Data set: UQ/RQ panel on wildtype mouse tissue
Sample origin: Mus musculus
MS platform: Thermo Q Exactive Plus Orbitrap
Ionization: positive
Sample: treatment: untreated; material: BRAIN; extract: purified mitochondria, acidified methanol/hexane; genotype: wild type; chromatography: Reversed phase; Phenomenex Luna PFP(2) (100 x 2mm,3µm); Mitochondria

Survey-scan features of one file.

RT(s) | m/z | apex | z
45 | 798.538 | 8.2e5 | -
45 | 814.520 | 6.2e5 | -
45 | 909.546 | 2.4e5 | 1
45 | 957.590 | 3.5e5 | -
45 | 800.547 | 2.3e5 | 1
45 | 816.529 | 2.1e5 | -
45 | 772.525 | 2.0e5 | 1
45 | 806.532 | 4.9e5 | -
45 | 830.507 | 2.7e5 | -
45 | 790.528 | 6.8e5 | -
45 | 907.579 | 3.2e5 | 1
45 | 815.526 | 3.1e5 | -
46 | 807.534 | 2.3e5 | -
47 | 933.594 | 1.4e6 | 1
47 | 981.592 | 1.9e6 | 1
47 | 983.605 | 1.3e6 | 1
47 | 959.609 | 9.3e6 | 1
48 | 789.626 | 2.2e5 | -
48 | 985.619 | 2.0e5 | -
48 | 733.617 | 8.0e5 | -
49 | 813.694 | 2.4e5 | -
49 | 812.628 | 2.0e5 | -
49 | 731.606 | 7.1e6 | 1
50 | 620.219 | 2.4e5 | 1
50 | 789.635 | 2.1e5 | -
51 | 835.619 | 2.5e5 | -
52 | 834.615 | 4.6e5 | -
52 | 759.574 | 2.5e5 | -
53 | 623.318 | 2.5e5 | 1
53 | 905.594 | 4.8e5 | -
54 | 751.516 | 4.7e5 | -
54 | 813.695 | 2.0e5 | -
56 | 813.693 | 2.0e5 | -
57 | 835.597 | 2.3e5 | -
58 | 813.679 | 2.1e5 | 1
58 | 989.653 | 2.3e5 | 1
60 | 835.622 | 2.8e5 | -
60 | 813.680 | 2.3e5 | -
60 | 834.618 | 4.9e5 | -
61 | 834.592 | 4.9e5 | -
62 | 747.576 | 2.1e5 | -
63 | 642.442 | 4.3e5 | 1
63 | 835.622 | 3.2e5 | -
63 | 814.530 | 2.5e5 | -
63 | 647.397 | 2.3e5 | 1
63 | 813.694 | 2.1e5 | -
66 | 814.529 | 2.6e5 | -
67 | 904.590 | 8.1e5 | -
67 | 814.519 | 2.4e5 | -
68 | 814.519 | 2.5e5 | -
69 | 814.530 | 2.8e5 | -
70 | 885.550 | 2.0e5 | -
71 | 814.529 | 2.5e5 | -
71 | 887.564 | 4.9e5 | -
71 | 813.681 | 2.0e5 | -
72 | 888.570 | 2.6e5 | -
73 | 813.680 | 2.0e5 | -
73 | 814.518 | 2.4e5 | -
75 | 778.571 | 4.0e6 | -
78 | 611.539 | 2.1e5 | -
78 | 813.692 | 1.9e5 | -
79 | 814.518 | 2.5e5 | -
80 | 813.680 | 2.0e5 | -
80 | 779.575 | 1.7e6 | -
83 | 813.681 | 2.0e5 | -
84 | 813.692 | 2.0e5 | -
89 | 813.681 | 2.0e5 | -
91 | 813.681 | 1.9e5 | -
91 | 752.559 | 8.5e6 | 1
91 | 795.569 | 4.9e5 | -
94 | 703.546 | 1.5e6 | -
98 | 702.543 | 3.5e6 | -
110 | 884.544 | 2.9e5 | -
114 | 788.634 | 3.5e5 | -
115 | 629.545 | 2.7e5 | -
128 | 704.554 | 7.2e5 | -
129 | 788.610 | 4.6e5 | -
129 | 812.594 | 2.2e5 | -
129 | 730.569 | 1.2e6 | -
129 | 780.581 | 8.5e5 | 1
129 | 774.535 | 5.2e5 | 1
129 | 724.527 | 2.5e5 | -
129 | 856.586 | 4.0e5 | -
130 | 729.562 | 2.9e6 | -
130 | 750.540 | 5.4e5 | 1
130 | 800.550 | 2.4e5 | -
130 | 788.632 | 4.8e5 | 1
130 | 857.590 | 2.2e5 | -
130 | 728.559 | 6.4e6 | -
142 | 813.542 | 2.0e5 | -
152 | 788.542 | 1.9e5 | -
155 | 812.539 | 3.6e5 | -
155 | 788.543 | 1.9e5 | 1
158 | 771.569 | 4.1e5 | -
158 | 813.700 | 2.0e5 | -
158 | 857.587 | 2.6e5 | -
159 | 828.551 | 1.5e6 | 1
159 | 705.560 | 2.6e5 | -
159 | 759.582 | 2.0e5 | -
160 | 812.594 | 4.0e5 | -
